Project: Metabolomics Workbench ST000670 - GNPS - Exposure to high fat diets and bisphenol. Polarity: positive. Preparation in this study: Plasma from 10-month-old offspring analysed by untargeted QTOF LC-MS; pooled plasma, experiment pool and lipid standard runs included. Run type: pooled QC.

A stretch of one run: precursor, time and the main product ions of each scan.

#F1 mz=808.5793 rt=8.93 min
184.072 9
411.344 5
450.361 3
463.377 4
491.411 4
495.441 6
509.423 3
519.438 5
535.430 5
547.474 3
549.484 3
563.459 5
575.502 3
577.520 3
591.501 4
625.511 3
633.637 5
672.620 5
708.611 15
708.696 12
748.610 61
749.508 5
752.573 9
752.641 6
752.670 4
752.695 3
752.763 13
808.580 100

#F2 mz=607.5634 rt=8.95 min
149.022 27
167.035 5
279.162 2
391.272 10
391.289 37
393.281 3
393.305 4
436.344 38
607.564 100

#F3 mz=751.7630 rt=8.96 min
88.113 2
102.128 46
264.268 6
450.358 2
607.564 3
614.620 2
632.628 28
633.637 3
634.634 6
650.642 10
713.563 19
736.637 21
751.761 100

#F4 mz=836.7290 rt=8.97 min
184.073 16
261.220 6
523.469 20
545.455 11
573.484 12
672.626 5
777.587 7
783.689 5
786.596 100
801.692 51
836.724 47

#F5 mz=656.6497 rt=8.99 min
268.300 12
286.310 2
340.358 5
439.375 2
590.621 14
608.630 44
656.650 100

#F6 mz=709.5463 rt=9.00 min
59.063 7
341.207 4
410.333 2
411.348 4
412.350 4
435.345 4
436.348 5
576.506 6
604.533 2
608.635 5
632.634 5
650.645 2
656.647 43
709.552 100

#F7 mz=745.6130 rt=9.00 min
59.063 7
341.207 9
411.346 5
412.347 7
436.347 5
576.501 8
656.652 12
709.548 100
709.614 23
709.694 30
745.619 47

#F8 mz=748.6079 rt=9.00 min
184.072 4
369.352 9
369.380 2
432.349 3
435.342 2
450.360 14
468.374 2
492.371 3
604.542 2
632.634 4
656.649 5
709.551 38
709.612 11
709.693 12
745.549 6
745.617 43
748.610 100

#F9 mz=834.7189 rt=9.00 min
184.072 12
239.095 6
299.059 8
300.061 5
355.070 14
356.069 12
357.068 12
358.065 5
369.351 5
450.363 18
521.454 10
535.435 12
537.448 12
547.465 8
549.491 6
561.450 15
563.465 10
575.501 6
589.481 13
591.500 6
617.517 7
709.555 17
709.693 4
745.626 14
748.608 80
799.673 4
817.687 14
834.713 100

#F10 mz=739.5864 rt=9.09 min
59.062 2
88.113 8
184.073 1
335.217 1
367.334 1
369.350 13
457.327 1
634.649 2
652.659 5
669.558 4
669.590 1
704.570 10
704.689 1
739.581 100

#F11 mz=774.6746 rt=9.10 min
88.113 4
184.072 14
634.652 4
652.660 6
739.584 100
739.762 19

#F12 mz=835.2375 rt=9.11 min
184.073 10
239.094 2
301.060 2
355.068 6
356.069 7
357.065 5
358.070 4
413.264 5
414.269 6
493.421 3
523.472 5
524.476 6
561.449 5
562.451 7
573.486 4
575.498 9
589.477 4
590.483 5
621.479 3
652.594 4
745.476 3
776.590 8
804.547 25
804.682 57
817.681 5
818.688 22
835.238 100

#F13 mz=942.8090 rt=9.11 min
184.073 6
524.482 1
561.448 1
562.454 1
589.489 1
597.482 3
599.498 2
601.514 3
603.528 1
685.550 1
686.565 1
776.587 1
818.690 1
835.239 8
835.597 4
835.656 4
835.706 3
855.703 1
861.728 1
879.739 15
882.574 1
907.755 3
924.790 1
942.799 100

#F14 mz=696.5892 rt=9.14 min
264.268 22
278.284 17
293.210 9
311.222 13
369.351 100
628.638 7
646.646 57
664.657 7
696.588 62

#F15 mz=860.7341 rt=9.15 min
277.216 6
549.486 21
561.450 13
563.466 9
573.483 5
575.503 9
577.516 4
587.466 18
589.480 8
597.489 7
615.495 11
786.600 8
825.695 7
843.704 55
853.722 100
860.730 86

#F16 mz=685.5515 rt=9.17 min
183.173 4
317.210 11
369.350 18
383.313 5
411.346 41
412.350 39
439.378 72
440.380 68
467.408 98
468.412 100
495.440 30
496.443 34
523.470 17
524.474 17
552.506 5

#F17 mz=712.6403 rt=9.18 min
317.211 4
325.214 2
343.223 2
344.229 2
369.351 9
371.354 2
411.346 9
412.350 13
413.351 4
439.376 11
440.379 22
441.386 2
466.394 2
467.410 14
468.412 28
469.413 2
493.423 2
494.428 7
495.435 14
496.440 9
522.453 4
523.463 9
524.475 6
551.495 2
684.611 2
685.552 37
685.614 31
712.638 100

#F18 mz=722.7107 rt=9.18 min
59.063 12
369.351 6
425.362 6
468.413 5
494.428 5
495.426 7
523.460 4
685.549 5
685.617 6
712.569 100
712.637 39
722.710 27

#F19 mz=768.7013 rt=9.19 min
184.072 23
758.566 100
768.702 8

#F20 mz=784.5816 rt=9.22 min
184.072 16
367.222 7
369.351 5
370.354 4
735.564 92
735.639 17
784.580 100

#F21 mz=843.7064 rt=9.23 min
184.073 19
587.463 4
735.566 27
735.641 5
784.579 100
843.701 52

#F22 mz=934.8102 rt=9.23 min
600.505 4
605.547 5
615.495 6
882.751 17
899.758 8
917.716 100
934.802 50

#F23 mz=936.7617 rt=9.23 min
277.213 2
309.218 2
575.501 20
591.492 2
599.499 2
601.512 2
603.534 2
605.546 5
615.495 8
617.508 4
619.521 2
623.499 2
625.516 3
637.477 5
639.492 4
645.485 2
663.497 5
775.641 2
881.756 2
882.759 3
899.767 5
901.724 20
917.718 18
917.787 2
919.733 24
934.719 12
934.798 26
936.751 100

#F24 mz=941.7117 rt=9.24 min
575.500 17
601.519 4
602.516 5
615.496 5
637.479 4
639.498 4
663.494 5
901.727 19
906.753 54
917.710 6
919.736 19
934.793 4
936.732 100

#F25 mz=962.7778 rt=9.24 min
309.222 5
339.286 5
575.496 5
599.508 6
601.516 44
602.515 6
623.500 11
624.505 4
625.516 12
627.534 5
645.481 8
647.497 6
906.755 49
917.721 6
919.733 5
927.737 69
936.724 11
936.769 7
941.722 100
941.782 80
944.760 5
945.736 11

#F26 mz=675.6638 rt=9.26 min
360.350 50
640.624 100
641.687 9
642.069 5
642.107 5
642.277 13
642.475 9
642.664 6
642.875 4
658.638 6
675.662 12

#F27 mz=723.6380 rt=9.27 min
59.062 4
343.224 12
711.566 100
723.636 17

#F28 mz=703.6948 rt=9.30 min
184.073 3
360.351 8
640.626 67
703.694 100

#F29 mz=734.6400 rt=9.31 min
184.073 2
303.232 2
369.351 50
461.357 3
551.503 9
671.571 9
706.604 2
716.584 14
716.625 4
716.688 24
734.640 100

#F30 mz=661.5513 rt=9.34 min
268.299 24
293.211 9
368.388 12
369.350 33
618.650 34
636.661 100
643.649 6
661.549 12

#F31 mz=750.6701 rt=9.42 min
59.062 1
88.114 10
155.145 1
263.238 1
451.377 4
453.392 12
463.375 1
465.393 3
467.407 1
477.392 3
479.408 3
491.405 8
493.440 1
505.427 4
507.445 2
519.438 3
521.460 1
533.452 4
535.481 1
547.470 2
549.481 1
561.485 6
563.499 1
575.498 4
589.520 2
603.533 1
732.711 1
750.664 100

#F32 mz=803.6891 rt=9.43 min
59.063 15
184.073 4
391.283 8
413.265 54
453.385 4
501.396 19
525.393 28
575.500 90
750.656 21
798.588 5
798.655 100
803.682 86

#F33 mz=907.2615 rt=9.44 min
184.073 1
239.094 2
277.218 2
299.061 2
300.061 1
355.070 7
356.070 4
359.029 2
360.027 1
429.087 8
430.089 8
504.107 1
551.500 2
569.452 1
575.503 7
577.517 12
589.479 23
591.495 12
597.486 1
601.516 9
603.529 2
615.497 21
617.507 1
853.725 4
871.734 18
888.761 23
890.228 1
907.257 100

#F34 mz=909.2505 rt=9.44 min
184.072 4
239.095 3
299.062 4
355.071 6
356.069 4
357.068 3
359.027 3
429.087 9
430.087 9
431.087 5
432.085 3
597.488 14
598.489 18
599.503 13
600.502 15
891.704 2
892.701 9
906.751 9
907.258 61
909.254 100

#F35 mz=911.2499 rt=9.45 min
431.086 5
575.503 6
576.507 4
597.489 9
598.491 12
599.496 11
600.506 14
894.727 14
907.260 5
908.732 7
909.254 41
909.729 100
911.254 24

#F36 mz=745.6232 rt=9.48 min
59.063 8
184.073 2
319.229 2
369.351 10
604.541 1
687.567 3
732.551 5
732.620 20
732.696 3
732.823 2
745.619 100

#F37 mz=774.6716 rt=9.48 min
88.113 13
184.073 3
518.489 1
520.510 1
732.618 1
745.620 14
756.547 2
756.719 1
772.194 1
774.671 100

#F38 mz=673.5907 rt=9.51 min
147.116 4
305.247 11
365.319 18
367.336 12
369.350 100
673.590 75

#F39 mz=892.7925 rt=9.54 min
261.220 1
565.478 2
573.484 4
575.500 25
576.506 2
577.515 14
579.528 4
591.494 2
592.499 5
593.504 7
594.517 1
595.518 2
596.473 1
597.477 2
599.496 2
601.516 14
603.532 24
604.536 2
605.539 2
618.513 4
619.519 5
838.686 11
839.743 3
845.663 1
857.754 32
875.760 10
892.786 100

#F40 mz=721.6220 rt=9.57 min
59.063 12
439.378 8
495.436 4
712.643 8
717.596 97
721.621 100

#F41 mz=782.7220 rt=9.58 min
88.113 26
184.073 55
465.389 5
467.412 9
477.389 8
479.411 15
481.428 10
491.409 5
493.421 10
503.404 14
505.425 6
517.420 6
519.439 17
521.457 6
547.472 15
551.501 10
559.470 9
575.502 42
764.671 13
776.673 100
782.712 71

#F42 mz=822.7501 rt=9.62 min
102.128 19
184.072 15
523.470 6
549.489 10
551.498 10
563.503 4
577.516 36
625.513 6
745.611 5
749.511 10
808.580 100
808.646 45
808.726 88
822.741 85

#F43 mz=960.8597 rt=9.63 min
88.113 6
895.731 89
960.848 100

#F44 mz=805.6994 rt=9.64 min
59.063 16
501.392 8
551.500 14
769.625 41
774.600 2
774.655 17
805.697 100

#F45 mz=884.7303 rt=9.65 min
519.442 3
549.486 4
551.501 4
565.482 8
573.485 15
575.500 23
577.515 13
591.497 14
597.488 2
599.497 4
601.516 5
847.735 4
848.660 3
864.736 51
867.701 10
884.740 100

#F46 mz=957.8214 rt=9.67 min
59.063 4
577.517 3
595.465 3
603.526 2
621.484 5
641.511 2
872.682 2
905.751 4
922.776 2
923.761 5
940.734 39
957.814 100

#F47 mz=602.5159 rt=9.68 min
88.113 62
149.022 49
150.028 34
151.029 36
151.050 5
167.036 3
168.036 3
169.104 7
212.119 6
393.214 3
393.284 36
393.301 15
602.523 100

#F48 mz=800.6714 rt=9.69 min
527.408 4
577.517 13
795.645 100
800.674 29

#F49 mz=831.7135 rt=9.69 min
59.063 14
184.072 2
528.409 2
529.415 2
531.439 4
533.454 6
547.475 2
573.491 2
577.516 4
597.486 2
599.501 3
795.641 7
800.667 6
810.772 2
811.671 3
828.701 42
828.766 2
831.715 100

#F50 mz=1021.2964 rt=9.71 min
291.231 7
299.060 10
355.069 10
359.029 5
429.086 14
503.104 11
655.494 11
916.740 9
963.246 4
963.720 73
980.271 100
980.762 9
1021.300 31

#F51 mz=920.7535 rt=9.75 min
467.373 4
491.371 5
549.485 52
551.501 4
575.502 14
577.516 11
601.516 51
603.531 100
604.537 6
605.545 45
619.526 7
620.529 10
621.536 13
843.701 8
860.601 5
860.731 43
867.781 5
885.787 62
903.796 18
